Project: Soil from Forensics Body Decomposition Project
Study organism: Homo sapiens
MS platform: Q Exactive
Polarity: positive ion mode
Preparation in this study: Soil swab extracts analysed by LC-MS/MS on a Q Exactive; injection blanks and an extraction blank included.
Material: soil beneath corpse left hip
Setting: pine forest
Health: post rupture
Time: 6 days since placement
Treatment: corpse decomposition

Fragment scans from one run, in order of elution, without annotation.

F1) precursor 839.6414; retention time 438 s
peak_mz = [226.9534, 280.7433, 330.1488, 466.3145, 509.3512, 573.3912, 821.6380, 823.6382, 839.6390];
rel_int = [1, 1, 1, 1, 2, 1, 1, 1, 100];

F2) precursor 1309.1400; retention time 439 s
peak_mz = [665.5691, 666.5716, 667.5724];
rel_int = [100, 73, 22];

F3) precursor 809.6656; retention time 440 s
peak_mz = [200.2393, 229.0036, 441.2212, 517.3774, 809.6656];
rel_int = [1, 1, 1, 1, 100];

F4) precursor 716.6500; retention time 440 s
peak_mz = [130.1604, 200.2400, 235.1584, 270.3190, 673.5816];
rel_int = [79, 57, 54, 90, 100];

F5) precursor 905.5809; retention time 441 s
peak_mz = [200.2390, 273.2996, 319.2287, 364.9977, 609.0760, 621.1494, 703.0688, 905.5801];
rel_int = [1, 1, 1, 1, 1, 1, 1, 100];

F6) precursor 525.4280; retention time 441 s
peak_mz = [85.1026, 89.0602, 133.0861, 171.0164, 177.1140, 271.1285, 382.3364, 439.3167, 440.3267, 507.4155, 508.4182, 509.4137, 510.3984, 525.4263];
rel_int = [3, 9, 6, 10, 2, 12, 3, 7, 2, 71, 38, 15, 4, 100];

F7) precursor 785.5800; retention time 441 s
peak_mz = [77.0358, 121.0494, 229.0042, 230.0037, 247.0173, 254.0457, 327.6740, 785.5745];
rel_int = [1, 2, 3, 2, 2, 1, 1, 100];

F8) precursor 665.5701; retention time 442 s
peak_mz = [153.0032, 155.0189, 171.0138, 172.0136, 391.3054, 643.5865, 644.5869, 665.5692];
rel_int = [11, 21, 100, 5, 21, 16, 4, 95];

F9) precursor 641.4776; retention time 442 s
peak_mz = [130.1604, 171.0162, 197.0129, 200.2392, 213.0094, 214.9880, 229.0019, 232.9992, 247.0143, 281.1084, 433.2983, 437.1936, 601.4855, 602.4991, 641.4780];
rel_int = [1, 2, 1, 1, 1, 1, 4, 1, 1, 1, 3, 1, 5, 1, 100];

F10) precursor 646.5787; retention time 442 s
peak_mz = [125.2458, 163.3128, 175.5493, 200.2372, 201.2418, 284.6552, 457.4817];
rel_int = [4, 4, 4, 100, 10, 4, 4];

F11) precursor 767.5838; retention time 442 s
peak_mz = [90.9782, 133.8557, 158.9651, 185.8476, 200.2392, 209.8184, 212.9882, 213.0094, 214.9881, 229.0047, 232.9974, 247.0145, 306.9962, 329.2482, 419.9671, 550.1160, 562.0823, 767.5813];
rel_int = [2, 1, 1, 1, 1, 1, 1, 1, 2, 5, 1, 1, 1, 1, 1, 1, 1, 100];

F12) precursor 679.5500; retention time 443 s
peak_mz = [130.1603, 200.2400, 306.1421, 334.7977, 429.2851, 439.2077, 465.1837, 495.2720, 607.4017, 614.9961, 634.9244, 679.5474];
rel_int = [1, 3, 1, 1, 1, 1, 1, 3, 1, 1, 1, 100];

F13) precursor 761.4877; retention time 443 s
peak_mz = [101.0721, 255.0011, 268.9808, 411.9609, 431.0767, 488.2374, 761.4821];
rel_int = [2, 2, 2, 2, 2, 2, 100];

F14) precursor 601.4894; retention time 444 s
peak_mz = [89.0610, 90.9780, 197.0117, 198.0143, 198.9909, 213.0061, 214.0101, 214.9857, 215.9892, 228.9800, 229.0013, 230.0013, 230.9834, 231.0019, 231.0208, 232.9964, 233.9991, 247.0118, 248.0124, 248.9948, 267.0942, 270.3189, 281.1049, 282.1113, 283.0899, 297.0998, 299.0849, 329.2438, 447.3544, 601.4841];
rel_int = [4, 4, 22, 3, 14, 25, 7, 48, 7, 6, 100, 19, 10, 4, 4, 24, 6, 32, 8, 6, 10, 4, 11, 4, 8, 7, 5, 7, 6, 63];

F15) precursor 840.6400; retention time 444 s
peak_mz = [145.9691, 151.8133, 299.2780, 346.1713, 368.8065, 821.6356, 840.6414];
rel_int = [1, 1, 1, 1, 2, 2, 100];

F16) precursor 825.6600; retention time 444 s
peak_mz = [90.0992, 158.9684, 192.1080, 268.1572, 306.8834, 716.3298, 825.6555];
rel_int = [1, 1, 1, 1, 1, 1, 100];

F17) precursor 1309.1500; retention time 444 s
peak_mz = [665.5688, 666.5717, 667.5708];
rel_int = [100, 73, 20];

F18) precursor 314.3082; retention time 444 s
peak_mz = [149.0609, 184.2059, 198.2239, 268.2994, 269.3029, 300.0622, 314.3051];
rel_int = [1, 4, 1, 40, 9, 8, 100];

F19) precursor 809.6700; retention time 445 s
peak_mz = [809.6656];
rel_int = [100];

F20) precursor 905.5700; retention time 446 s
peak_mz = [90.9781, 104.9744, 116.8785, 200.2406, 300.0011, 329.2469, 905.5801];
rel_int = [1, 1, 1, 1, 1, 1, 100];

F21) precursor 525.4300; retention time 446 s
peak_mz = [85.1025, 89.0602, 133.0860, 171.0138, 271.1286, 382.3391, 439.3175, 440.3180, 507.3454, 507.4154, 508.4180, 509.4017, 510.3969, 525.4260];
rel_int = [4, 12, 8, 13, 14, 3, 8, 6, 4, 91, 47, 18, 8, 100];

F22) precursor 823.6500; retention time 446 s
peak_mz = [94.9811, 200.2400, 225.2519, 308.1761, 352.3660, 708.6652, 777.4745, 823.6449];
rel_int = [1, 3, 1, 2, 1, 1, 1, 100];

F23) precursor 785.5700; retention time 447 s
peak_mz = [200.2390, 229.0050, 536.5911, 601.8951, 705.3644, 785.5746];
rel_int = [1, 7, 1, 1, 1, 100];

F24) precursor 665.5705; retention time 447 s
peak_mz = [153.0031, 155.0189, 171.0138, 172.0140, 391.3057, 407.3026, 643.5865, 644.5884, 665.5688];
rel_int = [11, 22, 100, 4, 21, 4, 17, 4, 100];

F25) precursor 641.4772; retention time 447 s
peak_mz = [90.9776, 130.1604, 171.0163, 173.0131, 200.2394, 213.0088, 214.9886, 229.0051, 232.9980, 247.0152, 301.2138, 433.3076, 452.2949, 601.4864, 618.8059, 641.4781];
rel_int = [1, 1, 3, 1, 2, 1, 2, 4, 1, 1, 1, 3, 1, 5, 1, 100];

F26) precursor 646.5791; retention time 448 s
peak_mz = [200.2376, 201.2428, 358.9822, 598.4650];
rel_int = [100, 10, 7, 6];

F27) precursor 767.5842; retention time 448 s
peak_mz = [90.9780, 158.9660, 195.1514, 213.0086, 214.9891, 229.0019, 244.8513, 247.0137, 253.9370, 259.1836, 329.2470, 749.5793, 767.5817];
rel_int = [3, 1, 1, 1, 1, 6, 1, 1, 1, 1, 2, 1, 100];

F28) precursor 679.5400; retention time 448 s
peak_mz = [151.8999, 200.2395, 383.1498, 439.2101, 495.2751, 551.3292, 679.5475];
rel_int = [1, 3, 1, 2, 2, 1, 100];

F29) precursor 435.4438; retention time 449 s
peak_mz = [98.9845, 200.2372, 201.2405, 270.3156];
rel_int = [14, 100, 13, 5];

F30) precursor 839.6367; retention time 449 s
peak_mz = [82.9123, 90.9785, 150.1260, 286.9254, 292.8420, 329.2453, 524.0610, 542.4117, 645.6622, 772.1022, 821.6385, 839.6387];
rel_int = [1, 1, 1, 1, 1, 1, 1, 1, 1, 1, 2, 100];

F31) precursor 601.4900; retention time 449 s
peak_mz = [90.9781, 197.0114, 198.9907, 213.0064, 214.0088, 214.9858, 215.9891, 217.0032, 229.0013, 230.0016, 230.9797, 231.0010, 231.0208, 232.9963, 247.0115, 248.0159, 248.9907, 267.0896, 270.3195, 281.1057, 283.0892, 297.1055, 299.0837, 329.2432, 447.3542, 601.4845];
rel_int = [6, 21, 13, 34, 4, 42, 8, 4, 100, 19, 8, 4, 5, 22, 32, 7, 9, 9, 7, 10, 8, 7, 5, 8, 4, 54];

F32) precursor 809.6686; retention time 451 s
peak_mz = [200.2398, 229.0047, 270.3190, 301.2160, 612.3120, 809.6656];
rel_int = [1, 1, 1, 1, 1, 100];

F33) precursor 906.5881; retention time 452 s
peak_mz = [97.8578, 120.0241, 155.9235, 200.2389, 216.2587, 223.0622, 329.2462, 469.3674, 509.4402, 635.0192, 763.9988, 906.5825];
rel_int = [1, 1, 1, 2, 1, 1, 2, 1, 1, 1, 1, 100];

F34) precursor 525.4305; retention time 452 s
peak_mz = [89.0602, 130.1605, 133.0875, 155.0210, 171.0138, 271.1289, 382.3405, 439.3171, 440.3281, 507.3121, 507.3453, 507.4155, 508.4178, 509.4136, 510.3970, 525.4262];
rel_int = [10, 3, 5, 3, 14, 16, 3, 9, 3, 3, 4, 92, 48, 20, 7, 100];

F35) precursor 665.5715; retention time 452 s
peak_mz = [153.0031, 155.0189, 171.0138, 172.0137, 226.9506, 391.3052, 392.3077, 407.3027, 643.5864, 644.5906, 665.5688];
rel_int = [13, 22, 100, 5, 3, 21, 3, 5, 19, 5, 98];

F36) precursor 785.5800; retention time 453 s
peak_mz = [109.9322, 180.7917, 199.1233, 200.2401, 229.0051, 230.0035, 278.9352, 785.5756];
rel_int = [1, 2, 2, 2, 9, 2, 1, 100];

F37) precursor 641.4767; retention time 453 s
peak_mz = [81.0856, 90.9780, 104.8945, 130.1601, 153.0049, 155.0214, 171.0164, 200.2403, 213.0096, 229.0011, 232.9983, 247.0135, 249.0914, 250.8951, 273.9403, 277.1472, 283.0897, 301.2172, 433.2986, 437.1891, 601.4908, 641.4783];
rel_int = [1, 1, 1, 1, 1, 1, 4, 4, 1, 7, 1, 2, 1, 1, 1, 1, 1, 3, 7, 1, 3, 100];

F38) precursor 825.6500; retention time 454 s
peak_mz = [86.9804, 136.0389, 188.7969, 228.0798, 291.7613, 585.3103, 825.6555];
rel_int = [1, 2, 2, 2, 2, 2, 100];

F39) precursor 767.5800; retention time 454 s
peak_mz = [90.9773, 142.9231, 197.0133, 200.2393, 214.9870, 229.0016, 232.9987, 247.0161, 293.7386, 327.2422, 328.7621, 329.2478, 449.3677, 737.0137, 767.5810];
rel_int = [1, 1, 2, 1, 2, 7, 1, 2, 1, 1, 1, 2, 1, 1, 100];

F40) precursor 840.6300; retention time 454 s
peak_mz = [143.1572, 200.2395, 501.7646, 523.3617];
rel_int = [100, 90, 92, 89];
